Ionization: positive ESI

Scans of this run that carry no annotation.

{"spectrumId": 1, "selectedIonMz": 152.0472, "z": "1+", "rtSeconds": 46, "peaks": [[82.0138, 22], [83.0143, 70], [84.9597, 21], [86.9927, 41], [87.9933, 103], [92.9496, 84], [100.0243, 130], [101.0251, 472], [105.0033, 95], [106.0040, 268], [111.0094, 79], [118.0349, 48], [119.0358, 158], [124.0146, 63], [128.0192, 216], [129.0202, 999], [146.0298, 39], [147.0309, 208], [152.0472, 298]]}

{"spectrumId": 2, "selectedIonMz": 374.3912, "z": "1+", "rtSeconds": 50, "peaks": [[84.9597, 121], [158.9277, 101], [176.9382, 157], [186.9224, 47], [194.9487, 51], [204.9332, 170], [214.9172, 152], [222.9438, 73], [232.9280, 999], [250.9384, 606], [344.8748, 29], [362.8860, 130]]}

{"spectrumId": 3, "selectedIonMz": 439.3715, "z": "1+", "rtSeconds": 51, "peaks": [[84.9600, 57], [90.9766, 23], [158.9277, 60], [176.9376, 116], [186.9226, 49], [204.9332, 131], [214.9169, 124], [222.9441, 56], [232.9281, 999], [250.9383, 643], [344.8757, 47], [362.8863, 288], [380.8955, 188]]}

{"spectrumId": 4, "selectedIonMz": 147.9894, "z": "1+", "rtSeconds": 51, "peaks": [[84.9598, 45], [88.9526, 999], [106.9631, 239], [124.9737, 140], [128.0192, 33], [130.0168, 45], [147.9890, 27]]}

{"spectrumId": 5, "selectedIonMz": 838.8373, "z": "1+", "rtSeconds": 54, "peaks": [[90.9766, 261], [158.9641, 410], [226.9516, 999], [294.9384, 59], [362.9264, 289], [430.9137, 221], [498.9007, 27]]}

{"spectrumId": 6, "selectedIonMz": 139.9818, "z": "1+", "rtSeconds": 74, "peaks": [[80.9452, 139], [98.9556, 45], [98.9842, 36], [111.9683, 28], [116.9660, 999], [122.0601, 28], [139.9821, 590]]}

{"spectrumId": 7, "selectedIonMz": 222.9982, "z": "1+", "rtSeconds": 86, "peaks": [[101.9498, 35], [123.9645, 52], [137.9709, 20], [149.0234, 21], [156.0269, 155], [160.9875, 22], [198.0186, 229], [200.0166, 999]]}

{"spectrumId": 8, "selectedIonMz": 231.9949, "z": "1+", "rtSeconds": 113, "peaks": [[84.9597, 80], [127.0066, 343], [145.0173, 603], [163.0276, 100], [208.9552, 84], [208.9791, 318], [213.9214, 46], [226.9669, 40], [226.9897, 999]]}

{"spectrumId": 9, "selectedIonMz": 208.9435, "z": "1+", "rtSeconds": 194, "peaks": [[76.9014, 28], [91.0549, 36], [93.0703, 54], [95.0855, 31], [107.0853, 49], [121.0650, 45], [121.1014, 44], [123.0808, 40], [133.1007, 43], [149.0601, 126], [151.1124, 41], [163.0752, 52], [177.0549, 160], [185.9280, 308], [191.0700, 126], [191.1437, 47], [203.9385, 999], [208.9429, 385]]}

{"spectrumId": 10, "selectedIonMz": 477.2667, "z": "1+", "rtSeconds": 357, "peaks": [[86.0966, 48], [181.7906, 27], [205.7676, 25], [216.0054, 24], [221.2636, 28], [276.1587, 97], [294.1682, 184], [414.1949, 42], [432.2040, 484], [477.2632, 999]]}

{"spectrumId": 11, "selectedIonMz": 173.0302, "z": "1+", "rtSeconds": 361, "peaks": [[81.0700, 28], [89.9400, 33], [99.0031, 104], [107.9503, 35], [109.0649, 32], [109.1011, 29], [122.0192, 609], [125.9609, 35], [130.9663, 41], [131.9683, 37], [132.0036, 200], [137.0594, 38], [148.9769, 90], [149.9406, 31], [149.9796, 103], [150.0141, 999]]}

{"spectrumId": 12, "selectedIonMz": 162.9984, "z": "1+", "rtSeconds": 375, "peaks": [[80.9453, 153], [83.0492, 30], [84.9598, 60], [98.9558, 41], [99.0440, 36], [105.0335, 516], [116.9662, 475], [117.0546, 67], [131.0492, 57], [139.9821, 999], [140.0298, 86]]}

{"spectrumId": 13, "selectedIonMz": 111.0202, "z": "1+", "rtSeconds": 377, "peaks": [[79.0180, 369], [88.0043, 999], [88.0231, 219], [97.0095, 519], [106.0149, 21]]}

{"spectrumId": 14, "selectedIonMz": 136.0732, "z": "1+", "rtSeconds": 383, "peaks": [[76.9332, 33], [86.0588, 34], [86.9733, 47], [90.9480, 44], [91.0543, 55], [117.9598, 127], [125.0360, 32], [125.9613, 45], [126.9552, 221], [133.1469, 27], [136.0736, 999]]}

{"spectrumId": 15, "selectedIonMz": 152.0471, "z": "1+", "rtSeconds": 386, "peaks": [[78.9984, 8], [88.0043, 161], [88.0232, 26], [96.9953, 36], [97.0096, 88], [100.0138, 13], [101.0253, 9], [106.0045, 5], [110.0601, 12], [111.0197, 10], [115.9639, 41], [116.9723, 7], [129.0205, 27], [133.9746, 24], [134.0599, 10], [138.9803, 11], [152.0472, 999]]}

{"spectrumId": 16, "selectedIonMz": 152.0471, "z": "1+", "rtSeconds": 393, "peaks": [[78.9990, 20], [84.9600, 7], [88.0043, 191], [88.0234, 48], [92.9493, 6], [94.0039, 6], [96.9952, 40], [97.0095, 135], [100.0138, 9], [101.0252, 8], [110.0599, 11], [111.0202, 34], [115.9641, 67], [116.9717, 9], [124.0752, 7], [124.0838, 6], [129.0203, 26], [133.9746, 39], [138.9801, 25], [147.0305, 7], [152.0473, 999]]}

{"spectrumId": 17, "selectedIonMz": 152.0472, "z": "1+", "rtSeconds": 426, "peaks": [[78.9992, 25], [79.0179, 9], [88.0043, 283], [88.0234, 43], [97.0095, 174], [101.0255, 8], [110.0600, 10], [111.0203, 21], [115.9639, 85], [116.9715, 13], [129.0204, 24], [133.9748, 37], [138.9800, 41], [140.9754, 6], [152.0473, 999]]}

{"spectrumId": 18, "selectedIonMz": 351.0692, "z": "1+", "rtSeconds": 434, "peaks": [[173.0947, 385], [187.0979, 10], [205.0845, 460], [214.1091, 9], [228.1243, 16], [287.1071, 40], [351.0693, 999]]}

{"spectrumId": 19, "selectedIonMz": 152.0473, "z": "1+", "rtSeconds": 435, "peaks": [[78.9989, 25], [79.0179, 24], [84.9597, 8], [88.0043, 335], [88.0231, 84], [97.0095, 201], [100.0138, 14], [101.0250, 10], [106.0147, 8], [107.0491, 10], [109.0191, 8], [110.0601, 14], [111.0200, 45], [115.9641, 104], [116.9718, 14], [129.0202, 38], [133.9745, 63], [134.0604, 7], [138.9703, 7], [138.9798, 45], [152.0472, 999]]}

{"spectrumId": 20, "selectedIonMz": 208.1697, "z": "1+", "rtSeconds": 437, "peaks": [[84.9598, 808], [102.9702, 148], [120.9808, 61], [125.9862, 139], [143.9969, 357], [149.0595, 28], [162.0072, 34], [190.1072, 18], [208.1696, 999]]}

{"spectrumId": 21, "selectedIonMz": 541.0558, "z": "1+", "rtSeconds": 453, "peaks": [[92.0494, 102], [108.0443, 187], [116.0276, 38], [156.0113, 999], [271.0314, 699]]}

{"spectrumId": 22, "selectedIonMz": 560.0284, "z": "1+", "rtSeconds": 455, "peaks": [[92.0494, 108], [108.0444, 265], [110.0598, 33], [116.0281, 65], [156.0114, 999], [157.0141, 28], [271.0314, 679], [272.0007, 70], [272.0333, 24], [290.0106, 47], [326.9876, 62], [345.0001, 572], [346.0021, 31], [363.0107, 136]]}

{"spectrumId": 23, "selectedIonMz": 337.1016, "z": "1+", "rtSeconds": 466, "peaks": [[193.0819, 10], [249.1442, 41], [304.9187, 10], [329.2741, 8], [337.1019, 999]]}

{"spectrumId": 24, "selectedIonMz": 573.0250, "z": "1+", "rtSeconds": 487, "peaks": [[92.0494, 80], [108.0443, 257], [156.0114, 999], [157.0142, 58], [158.0070, 212], [285.0202, 112], [287.0171, 641], [289.0140, 73]]}

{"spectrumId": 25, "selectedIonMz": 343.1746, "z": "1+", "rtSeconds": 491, "peaks": [[95.0494, 8], [105.0336, 181], [163.0755, 237], [343.1732, 999]]}

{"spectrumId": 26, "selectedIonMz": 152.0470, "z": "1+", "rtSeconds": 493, "peaks": [[78.9989, 48], [79.0182, 45], [88.0043, 594], [88.0233, 142], [93.0698, 24], [97.0096, 332], [100.0142, 65], [107.0855, 15], [110.0601, 14], [111.0202, 91], [115.9641, 156], [116.0303, 15], [116.9721, 33], [129.0202, 32], [129.0383, 30], [133.9747, 107], [135.1168, 13], [138.9802, 79], [152.0474, 999]]}

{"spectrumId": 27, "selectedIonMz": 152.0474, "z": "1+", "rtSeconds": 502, "peaks": [[78.9989, 46], [79.0181, 46], [88.0043, 625], [88.0232, 136], [97.0095, 365], [100.0142, 45], [111.0203, 93], [115.9640, 165], [116.9720, 26], [129.0204, 34], [133.9747, 99], [138.9802, 76], [152.0473, 999]]}

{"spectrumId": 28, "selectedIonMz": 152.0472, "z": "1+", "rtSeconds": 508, "peaks": [[78.9990, 32], [79.0180, 28], [88.0043, 486], [88.0231, 116], [97.0095, 316], [100.0146, 39], [111.0201, 94], [115.9640, 155], [116.9722, 13], [129.0204, 26], [133.9745, 83], [138.9800, 75], [152.0473, 999]]}

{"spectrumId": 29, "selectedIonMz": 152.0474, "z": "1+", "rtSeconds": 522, "peaks": [[78.9991, 7], [79.0180, 18], [79.0544, 6], [88.0043, 254], [88.0231, 86], [97.0095, 139], [100.0137, 26], [107.0857, 7], [110.0603, 9], [110.0712, 5], [111.0201, 53], [115.9640, 79], [129.0206, 8], [133.9747, 45], [138.9799, 32], [152.0472, 999]]}

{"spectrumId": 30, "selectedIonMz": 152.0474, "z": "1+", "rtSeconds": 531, "peaks": [[78.9994, 21], [79.0179, 19], [88.0043, 342], [88.0232, 69], [96.0441, 10], [97.0096, 186], [100.0143, 39], [106.0149, 9], [110.0716, 7], [111.0203, 85], [115.9641, 93], [124.0866, 7], [129.0207, 23], [133.9748, 68], [138.9797, 45], [152.0473, 999]]}

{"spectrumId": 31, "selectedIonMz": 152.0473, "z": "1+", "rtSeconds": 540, "peaks": [[78.9991, 21], [79.0181, 23], [88.0043, 360], [88.0231, 76], [96.0442, 9], [97.0095, 211], [100.0139, 26], [110.0601, 8], [111.0202, 70], [115.9640, 116], [116.9719, 21], [129.0202, 9], [133.9747, 71], [138.9801, 47], [152.0472, 999]]}

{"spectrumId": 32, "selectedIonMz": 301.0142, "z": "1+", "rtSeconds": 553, "peaks": [[107.0606, 24], [108.0681, 26], [185.0821, 107], [186.0900, 300], [204.0328, 81], [221.0591, 999], [226.2169, 24], [283.2824, 25], [301.0152, 24]]}

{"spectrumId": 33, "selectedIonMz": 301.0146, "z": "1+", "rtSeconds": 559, "peaks": [[107.0606, 22], [108.0682, 28], [182.1176, 32], [185.0822, 114], [186.0901, 298], [204.0325, 80], [221.0591, 999], [301.0151, 21]]}

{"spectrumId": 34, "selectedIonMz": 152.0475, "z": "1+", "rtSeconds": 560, "peaks": [[78.9992, 15], [79.0181, 8], [88.0043, 329], [88.0232, 67], [97.0096, 157], [100.0142, 36], [106.0147, 8], [110.0603, 8], [111.0202, 68], [115.9641, 102], [116.9720, 14], [129.0202, 9], [133.9747, 47], [138.9803, 48], [152.0473, 999]]}

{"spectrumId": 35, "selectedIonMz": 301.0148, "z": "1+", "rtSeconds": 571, "peaks": [[107.0603, 23], [108.0681, 28], [185.0821, 117], [186.0899, 296], [204.0323, 91], [221.0590, 999], [301.0152, 22]]}

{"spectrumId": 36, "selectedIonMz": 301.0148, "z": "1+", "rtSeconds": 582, "peaks": [[107.0604, 23], [108.0681, 26], [185.0822, 110], [186.0900, 295], [204.0323, 88], [221.0591, 999], [301.0152, 20]]}

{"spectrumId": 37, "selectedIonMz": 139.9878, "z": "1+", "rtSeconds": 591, "peaks": [[94.0652, 28], [98.0968, 23], [98.9614, 47], [98.9842, 116], [114.0891, 20], [116.9719, 999], [122.0711, 21]]}

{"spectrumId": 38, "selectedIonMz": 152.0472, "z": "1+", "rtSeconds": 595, "peaks": [[78.9988, 34], [79.0180, 20], [88.0043, 471], [88.0230, 74], [97.0095, 246], [100.0140, 47], [111.0202, 88], [115.9641, 120], [116.9718, 24], [124.0866, 10], [129.0202, 20], [133.9745, 86], [138.9800, 54], [152.0473, 999]]}

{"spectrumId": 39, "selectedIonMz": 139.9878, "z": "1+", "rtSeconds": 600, "peaks": [[98.0709, 29], [98.9612, 40], [98.9841, 106], [114.0887, 20], [116.9719, 999]]}

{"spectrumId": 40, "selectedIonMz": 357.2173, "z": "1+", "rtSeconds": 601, "peaks": [[121.0396, 212], [139.0502, 411], [203.1432, 45], [219.1745, 999]]}

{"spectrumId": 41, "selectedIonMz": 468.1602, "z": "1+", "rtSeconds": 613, "peaks": [[87.0443, 29], [143.0702, 200], [211.0965, 999], [271.2170, 37], [287.2116, 27], [289.2267, 68], [305.2218, 26], [336.1627, 47], [353.1889, 102], [451.1826, 34]]}

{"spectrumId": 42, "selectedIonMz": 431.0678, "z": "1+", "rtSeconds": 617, "peaks": [[91.0574, 863], [93.0366, 28], [114.0734, 31], [133.0647, 534], [135.0804, 44], [167.0555, 21], [279.1223, 25], [326.9643, 32], [344.9766, 999], [415.0369, 190]]}

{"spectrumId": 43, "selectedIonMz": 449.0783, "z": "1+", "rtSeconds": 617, "peaks": [[80.9480, 31], [91.0573, 722], [93.0365, 35], [119.0854, 27], [128.8410, 24], [133.0647, 236], [134.0679, 122], [135.0802, 98], [136.0842, 30], [147.0654, 33], [219.1720, 24], [223.0639, 176], [225.0430, 292], [227.0218, 45], [311.0808, 29], [326.9656, 29], [338.2855, 25], [342.8324, 28], [344.9767, 999], [359.0309, 167], [415.0362, 423], [433.0471, 34]]}

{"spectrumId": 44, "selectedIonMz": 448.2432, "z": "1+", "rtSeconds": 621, "peaks": [[83.0493, 106], [101.0597, 48], [133.0647, 138], [175.0155, 392], [227.0464, 39], [231.0781, 78], [275.0675, 130], [331.1303, 999], [332.1335, 96], [361.1083, 23], [379.1202, 23], [387.1933, 512], [388.1986, 42]]}

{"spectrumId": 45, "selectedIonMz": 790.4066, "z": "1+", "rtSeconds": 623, "peaks": [[83.0492, 43], [175.0155, 170], [231.0779, 50], [275.0676, 96], [331.1300, 999], [387.1931, 970]]}

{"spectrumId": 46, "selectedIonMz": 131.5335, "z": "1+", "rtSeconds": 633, "peaks": [[78.9989, 24], [86.0964, 38], [87.0040, 21], [88.0042, 999], [97.0095, 510], [106.0148, 20], [111.0202, 30], [115.9640, 308], [116.9721, 64]]}

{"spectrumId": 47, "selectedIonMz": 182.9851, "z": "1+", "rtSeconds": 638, "peaks": [[81.0702, 27], [90.9477, 75], [95.0491, 32], [95.0856, 38], [109.1012, 28], [113.9637, 999], [118.9673, 85], [123.0442, 26], [123.0804, 54], [125.0595, 24], [131.9742, 443], [137.0961, 23], [141.9584, 169], [141.9833, 38], [154.9906, 33], [159.9691, 212], [165.0911, 48], [182.9854, 26]]}

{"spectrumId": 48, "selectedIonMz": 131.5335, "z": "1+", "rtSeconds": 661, "peaks": [[78.9988, 25], [86.0965, 33], [88.0043, 999], [97.0095, 557], [106.0148, 28], [111.0201, 30], [115.9641, 328], [116.9720, 72]]}

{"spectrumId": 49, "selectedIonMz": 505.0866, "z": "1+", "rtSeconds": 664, "peaks": [[91.0573, 360], [149.0449, 89], [167.0554, 313], [344.9785, 27], [400.9840, 104], [402.9641, 155], [418.9952, 999], [489.0543, 43]]}

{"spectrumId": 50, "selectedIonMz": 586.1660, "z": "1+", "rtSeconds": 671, "peaks": [[91.0574, 349], [93.0363, 21], [149.0448, 37], [167.0552, 190], [223.0633, 113], [225.0428, 40], [285.0085, 42], [344.9783, 136], [357.0485, 31], [359.0286, 35], [400.9831, 112], [414.9881, 24], [415.0354, 162], [418.9949, 999], [480.7032, 20], [489.0553, 561], [505.0858, 81], [507.0648, 31], [550.5238, 36], [568.5333, 31]]}

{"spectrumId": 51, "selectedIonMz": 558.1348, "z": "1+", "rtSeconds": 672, "peaks": [[91.0573, 531], [149.0452, 98], [167.0556, 219], [223.0638, 287], [225.0429, 246], [227.0225, 122], [229.0019, 68], [268.9771, 85], [285.0091, 340], [299.0610, 157], [301.0403, 113], [344.9768, 189], [355.0688, 47], [357.0497, 134], [359.0290, 398], [400.9840, 117], [402.9639, 42], [415.0354, 169], [418.9953, 999], [447.3452, 47], [489.0554, 390], [505.0868, 42]]}

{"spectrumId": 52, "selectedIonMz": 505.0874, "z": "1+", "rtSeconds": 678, "peaks": [[91.0574, 418], [92.0494, 24], [108.0443, 57], [149.0448, 105], [156.0114, 298], [158.0067, 34], [163.1118, 33], [167.0555, 335], [203.1430, 22], [219.1745, 256], [287.0172, 294], [344.9772, 22], [400.9844, 91], [402.9644, 145], [418.9953, 999], [447.3458, 25], [489.0550, 43]]}

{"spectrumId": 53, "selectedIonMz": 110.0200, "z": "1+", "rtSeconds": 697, "peaks": [[77.9989, 93], [87.0041, 999], [90.9477, 45], [96.0093, 88]]}

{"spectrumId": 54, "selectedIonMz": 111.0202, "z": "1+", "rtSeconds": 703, "peaks": [[87.0041, 45], [88.0042, 999], [97.0095, 603], [106.0148, 21]]}

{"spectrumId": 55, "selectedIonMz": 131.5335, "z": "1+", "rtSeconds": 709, "peaks": [[78.9989, 22], [86.0601, 24], [86.0965, 46], [88.0043, 999], [97.0095, 584], [111.0201, 34], [115.9641, 331], [116.9719, 69]]}

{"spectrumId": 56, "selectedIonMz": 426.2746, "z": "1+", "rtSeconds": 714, "peaks": [[154.1230, 23], [159.0837, 24], [186.0947, 265], [187.0790, 39], [188.1105, 35], [216.1056, 56], [390.2979, 999], [426.2745, 201]]}

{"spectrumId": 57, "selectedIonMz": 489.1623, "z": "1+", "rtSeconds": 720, "peaks": [[116.0276, 26], [119.0855, 30], [175.1471, 15], [211.0996, 16], [224.1438, 18], [226.1229, 124], [240.1017, 27], [242.1175, 17], [252.1378, 39], [253.1103, 17], [254.1166, 83], [282.1845, 106], [286.1058, 55], [299.1154, 29], [310.1797, 51], [318.0800, 16], [342.1696, 53], [421.1015, 17], [433.1010, 53], [444.3520, 17], [448.3216, 635], [489.1624, 999]]}

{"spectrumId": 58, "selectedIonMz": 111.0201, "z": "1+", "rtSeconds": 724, "peaks": [[87.0041, 32], [88.0043, 999], [97.0095, 590], [106.0147, 23]]}

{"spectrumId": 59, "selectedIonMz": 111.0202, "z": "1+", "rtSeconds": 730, "peaks": [[87.0042, 32], [88.0043, 999], [97.0095, 567], [106.0150, 41]]}

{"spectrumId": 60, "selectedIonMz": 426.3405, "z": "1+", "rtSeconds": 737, "peaks": [[81.0698, 23], [87.0264, 40], [95.0854, 25], [107.0856, 29], [109.1012, 62], [138.1278, 31], [141.0735, 48], [154.1224, 66], [159.0835, 76], [186.0947, 778], [187.0787, 105], [188.1102, 94], [204.1053, 68], [216.1055, 173], [240.2698, 42], [366.1961, 97], [372.2866, 29], [390.2978, 999], [426.3400, 557]]}

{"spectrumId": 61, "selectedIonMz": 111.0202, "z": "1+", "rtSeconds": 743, "peaks": [[87.0042, 43], [88.0043, 999], [97.0096, 616], [106.0148, 28]]}

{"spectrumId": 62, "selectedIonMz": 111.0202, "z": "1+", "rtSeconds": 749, "peaks": [[87.0043, 24], [88.0043, 999], [97.0096, 543], [106.0148, 33]]}

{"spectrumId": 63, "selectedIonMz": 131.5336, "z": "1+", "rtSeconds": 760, "peaks": [[78.9987, 22], [86.0602, 30], [86.0966, 41], [88.0044, 999], [97.0096, 580], [106.0149, 24], [111.0203, 44], [115.9642, 331], [116.9723, 66]]}
